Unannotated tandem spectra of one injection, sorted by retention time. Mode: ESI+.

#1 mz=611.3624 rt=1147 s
147.1156, 0.03
251.0458, 0.04
327.0785, 0.33
328.0829, 0.06
383.1408, 0.81
384.1444, 0.20
385.1486, 0.03
439.2038, 1.00
440.2068, 0.25
441.2111, 0.04
495.2671, 0.13
496.2674, 0.05
551.3274, 0.96
552.3315, 0.34
553.3330, 0.07

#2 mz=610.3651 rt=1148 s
115.0865, 0.02
251.0460, 0.02
307.1094, 0.02
327.0778, 0.26
328.0809, 0.04
383.1408, 0.76
384.1443, 0.14
439.2038, 0.90
440.2079, 0.24
495.2661, 0.13
496.2689, 0.04
551.3273, 1.00
552.3316, 0.33
553.3354, 0.04

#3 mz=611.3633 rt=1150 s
327.0786, 0.29
383.1411, 0.83
384.1450, 0.24
439.2036, 0.95
440.2071, 0.28
495.2661, 0.15
496.2687, 0.05
551.3274, 1.00
552.3301, 0.40
553.3344, 0.09

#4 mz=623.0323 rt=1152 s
125.9920, 0.13
269.9362, 0.14
289.9428, 0.18
290.9281, 0.11
291.9391, 0.11
311.9471, 0.10
329.9571, 0.09
331.9539, 0.27
351.9602, 0.19
353.9550, 0.11
373.9643, 0.10
393.9712, 0.49
395.9660, 0.09
413.9780, 0.25
415.9734, 0.21
455.9865, 0.32
475.9939, 0.32
477.9897, 0.48
540.0074, 0.86
541.0071, 0.12
558.0159, 0.32
623.0314, 1.00

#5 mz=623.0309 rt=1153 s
125.9905, 0.12
269.9373, 0.15
289.9435, 0.15
290.9281, 0.10
291.9384, 0.09
329.9579, 0.10
331.9548, 0.26
351.9603, 0.18
353.9559, 0.11
373.9641, 0.09
393.9706, 0.42
395.9696, 0.09
413.9767, 0.24
415.9729, 0.24
455.9876, 0.28
457.9832, 0.10
475.9955, 0.31
477.9897, 0.46
540.0069, 0.86
541.0095, 0.10
558.0179, 0.33
623.0312, 1.00

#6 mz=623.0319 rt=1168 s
125.9917, 0.09
269.9367, 0.12
287.9470, 0.09
289.9436, 0.22
290.9264, 0.10
291.9382, 0.18
311.9484, 0.10
331.9546, 0.32
351.9609, 0.22
353.9565, 0.12
373.9661, 0.09
393.9712, 0.44
413.9772, 0.29
415.9725, 0.27
455.9875, 0.30
457.9857, 0.10
475.9947, 0.29
477.9901, 0.52
540.0076, 0.78
541.0079, 0.11
558.0170, 0.30
623.0314, 1.00

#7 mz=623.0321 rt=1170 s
269.9389, 0.13
274.9336, 0.08
287.9474, 0.07
289.9441, 0.14
290.9282, 0.12
291.9411, 0.09
329.9585, 0.08
331.9542, 0.29
333.9523, 0.08
351.9609, 0.16
352.9466, 0.08
353.9552, 0.09
393.9711, 0.41
413.9778, 0.25
415.9734, 0.19
455.9886, 0.28
475.9940, 0.28
477.9903, 0.44
540.0062, 0.77
541.0079, 0.11
558.0162, 0.29
623.0317, 1.00

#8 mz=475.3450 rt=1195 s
136.9544, 0.14
150.9695, 0.23
151.9707, 0.05
152.9489, 0.15
166.9643, 0.14
168.9433, 0.05
193.0168, 1.00
194.0179, 0.17
195.0162, 0.07
207.0321, 0.09
209.0116, 0.19
210.0117, 0.05
211.0276, 0.16
227.0223, 0.08
249.0799, 0.36
250.0806, 0.08
265.0746, 0.13
267.0897, 0.16
283.0854, 0.10
305.1418, 0.14
321.1382, 0.07
475.3448, 0.89

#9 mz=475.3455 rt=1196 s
136.9540, 0.15
150.9699, 0.26
151.9699, 0.04
152.9490, 0.10
166.9650, 0.12
168.9443, 0.06
182.9590, 0.05
191.0012, 0.05
193.0169, 1.00
194.0169, 0.21
195.0148, 0.09
207.0328, 0.06
209.0119, 0.21
211.0275, 0.13
227.0232, 0.09
249.0796, 0.37
250.0800, 0.09
265.0753, 0.12
267.0897, 0.17
283.0854, 0.07
305.1429, 0.09
475.3457, 0.67

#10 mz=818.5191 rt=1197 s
91.0547, 0.03
111.0444, 0.04
119.0856, 1.00
120.0891, 0.09
129.0549, 0.05
133.0652, 0.03
135.0801, 0.04
547.3978, 0.03
681.4708, 0.26
682.4741, 0.11
683.4771, 0.03

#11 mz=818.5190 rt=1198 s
91.0545, 0.02
111.0439, 0.03
119.0854, 1.00
120.0892, 0.08
129.0542, 0.04
133.0660, 0.02
135.0802, 0.03
681.4709, 0.27
682.4733, 0.11
683.4774, 0.03

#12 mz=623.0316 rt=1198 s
125.9905, 0.09
269.9360, 0.11
289.9446, 0.14
290.9290, 0.08
291.9412, 0.08
329.9597, 0.07
331.9540, 0.19
333.9511, 0.07
351.9596, 0.12
353.9557, 0.08
368.3539, 0.08
393.9705, 0.33
413.9777, 0.22
415.9742, 0.18
455.9880, 0.21
457.9834, 0.08
475.9950, 0.29
477.9901, 0.38
540.0070, 0.70
541.0089, 0.11
558.0166, 0.26
623.0311, 1.00

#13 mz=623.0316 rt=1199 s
125.9921, 0.14
269.9379, 0.13
289.9428, 0.19
291.9409, 0.11
331.9532, 0.20
351.9612, 0.17
368.3528, 0.09
393.9711, 0.42
413.9776, 0.28
415.9714, 0.23
455.9875, 0.31
475.9954, 0.32
477.9898, 0.48
540.0071, 0.82
558.0187, 0.34
623.0321, 1.00

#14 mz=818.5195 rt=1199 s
91.0542, 0.02
111.0441, 0.04
119.0853, 1.00
120.0889, 0.09
129.0547, 0.05
133.0641, 0.02
135.0802, 0.04
547.3970, 0.02
681.4712, 0.29
682.4743, 0.12
683.4771, 0.03

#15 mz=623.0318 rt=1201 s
125.9907, 0.12
269.9387, 0.09
287.9462, 0.07
289.9440, 0.19
290.9284, 0.12
291.9395, 0.09
331.9547, 0.25
333.9514, 0.09
351.9612, 0.13
393.9703, 0.35
413.9780, 0.20
415.9722, 0.16
455.9877, 0.26
457.9856, 0.10
475.9951, 0.28
477.9908, 0.35
540.0068, 0.74
558.0165, 0.25
623.0302, 1.00

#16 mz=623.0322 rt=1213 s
125.9905, 0.13
269.9379, 0.16
287.9481, 0.10
289.9442, 0.16
291.9376, 0.11
329.9581, 0.13
331.9539, 0.36
333.9484, 0.12
351.9602, 0.26
373.9624, 0.10
393.9706, 0.41
395.9666, 0.10
413.9775, 0.30
415.9737, 0.25
455.9892, 0.26
475.9926, 0.29
477.9919, 0.50
540.0062, 0.83
541.0076, 0.11
558.0190, 0.27
623.0311, 1.00

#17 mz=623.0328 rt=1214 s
125.9904, 0.13
269.9383, 0.11
287.9492, 0.08
289.9420, 0.17
290.9277, 0.14
291.9379, 0.11
329.9562, 0.12
331.9545, 0.25
351.9597, 0.19
353.9561, 0.09
393.9699, 0.36
413.9757, 0.26
415.9727, 0.24
455.9875, 0.28
475.9941, 0.33
477.9888, 0.36
540.0073, 0.83
558.0161, 0.30
623.0319, 1.00

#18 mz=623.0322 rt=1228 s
125.9922, 0.11
186.9631, 0.08
269.9359, 0.12
289.9438, 0.20
290.9261, 0.10
331.9545, 0.27
351.9590, 0.15
393.9727, 0.37
413.9798, 0.22
415.9742, 0.27
455.9878, 0.32
475.9931, 0.32
477.9900, 0.49
540.0059, 0.82
558.0195, 0.27
623.0312, 1.00

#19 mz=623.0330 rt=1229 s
125.9915, 0.15
269.9368, 0.14
289.9432, 0.23
329.9586, 0.15
331.9536, 0.33
351.9605, 0.22
393.9696, 0.44
413.9773, 0.28
415.9734, 0.23
455.9868, 0.35
475.9937, 0.30
477.9895, 0.55
540.0083, 0.84
558.0165, 0.38
623.0314, 1.00

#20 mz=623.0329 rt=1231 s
125.9909, 0.09
267.9417, 0.09
269.9381, 0.11
289.9417, 0.17
290.9276, 0.13
329.9576, 0.11
331.9532, 0.33
351.9602, 0.20
393.9708, 0.37
413.9780, 0.25
415.9724, 0.16
455.9864, 0.32
475.9943, 0.29
477.9895, 0.49
540.0063, 0.85
541.0081, 0.12
558.0162, 0.28
623.0325, 1.00

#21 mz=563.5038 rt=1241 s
67.0547, 0.06
81.0696, 0.12
83.0857, 0.07
85.1014, 0.07
95.0853, 0.16
97.1010, 0.07
109.1013, 0.11
121.1006, 0.05
282.2795, 0.17
310.3120, 0.17
563.5017, 1.00

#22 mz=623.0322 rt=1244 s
125.9912, 0.08
269.9378, 0.11
289.9434, 0.20
291.9379, 0.10
331.9529, 0.20
349.9661, 0.08
351.9592, 0.15
393.9715, 0.31
413.9767, 0.20
415.9760, 0.21
455.9867, 0.21
475.9947, 0.22
477.9894, 0.32
540.0068, 0.69
558.0179, 0.26
623.0314, 1.00

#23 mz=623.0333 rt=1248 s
186.9631, 0.11
269.9358, 0.14
289.9444, 0.17
290.9290, 0.15
331.9552, 0.30
351.9613, 0.17
393.9726, 0.40
413.9795, 0.24
415.9730, 0.25
455.9879, 0.32
475.9949, 0.26
477.9896, 0.44
540.0085, 0.72
558.0170, 0.24
623.0324, 1.00

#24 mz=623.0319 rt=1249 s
125.9912, 0.17
269.9372, 0.14
289.9433, 0.15
290.9271, 0.12
311.9490, 0.16
331.9548, 0.29
333.9482, 0.10
351.9598, 0.18
353.9562, 0.14
393.9710, 0.56
413.9779, 0.20
415.9733, 0.23
455.9888, 0.30
475.9910, 0.27
477.9911, 0.46
540.0063, 0.83
541.0065, 0.12
558.0173, 0.40
623.0320, 1.00

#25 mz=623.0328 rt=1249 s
125.9915, 0.16
269.9385, 0.18
274.9324, 0.11
289.9436, 0.20
290.9297, 0.21
291.9400, 0.14
311.9460, 0.13
329.9574, 0.13
331.9543, 0.34
351.9621, 0.26
373.9666, 0.10
393.9707, 0.60
413.9780, 0.26
415.9742, 0.22
455.9871, 0.32
457.9838, 0.12
475.9931, 0.39
477.9894, 0.47
540.0071, 0.91
541.0114, 0.12
558.0176, 0.30
623.0325, 1.00

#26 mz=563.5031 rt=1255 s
71.0854, 0.07
81.0700, 0.11
83.0859, 0.09
85.1012, 0.05
93.0689, 0.05
95.0855, 0.18
97.1010, 0.07
109.1005, 0.09
123.1160, 0.05
282.2806, 0.10
310.3098, 0.09
563.5018, 1.00

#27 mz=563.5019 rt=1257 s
69.0698, 0.05
81.0694, 0.14
83.0853, 0.12
85.1009, 0.07
93.0695, 0.06
95.0854, 0.15
97.1013, 0.09
109.1008, 0.13
135.1172, 0.05
282.2794, 0.13
310.3109, 0.12
563.5035, 1.00

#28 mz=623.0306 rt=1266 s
125.9912, 0.14
269.9376, 0.15
289.9426, 0.25
290.9268, 0.16
329.9573, 0.11
331.9536, 0.35
333.9496, 0.12
351.9618, 0.27
393.9708, 0.44
413.9774, 0.25
415.9720, 0.33
455.9899, 0.33
475.9934, 0.28
477.9893, 0.49
540.0068, 0.94
541.0103, 0.15
558.0177, 0.31
623.0315, 1.00

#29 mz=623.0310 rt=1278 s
115.0866, 0.22
125.9909, 0.10
289.9442, 0.15
309.9521, 0.10
331.9539, 0.21
351.9622, 0.13
353.9552, 0.11
393.9699, 0.42
413.9778, 0.21
415.9753, 0.20
455.9884, 0.29
475.9955, 0.36
477.9887, 0.53
540.0062, 0.68
541.0111, 0.12
558.0174, 0.27
623.0318, 1.00

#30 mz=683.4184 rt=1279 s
70.0648, 0.08
115.0864, 0.22
116.0711, 0.07
133.0980, 0.05
683.4189, 1.00

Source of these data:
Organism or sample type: Burkholderia cenocepacia
Acquired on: impact II
Medium: M9 minimal medium
Extract: ethyl acetate
Method: positive mode, impact II
Strain: J2315
Dataset: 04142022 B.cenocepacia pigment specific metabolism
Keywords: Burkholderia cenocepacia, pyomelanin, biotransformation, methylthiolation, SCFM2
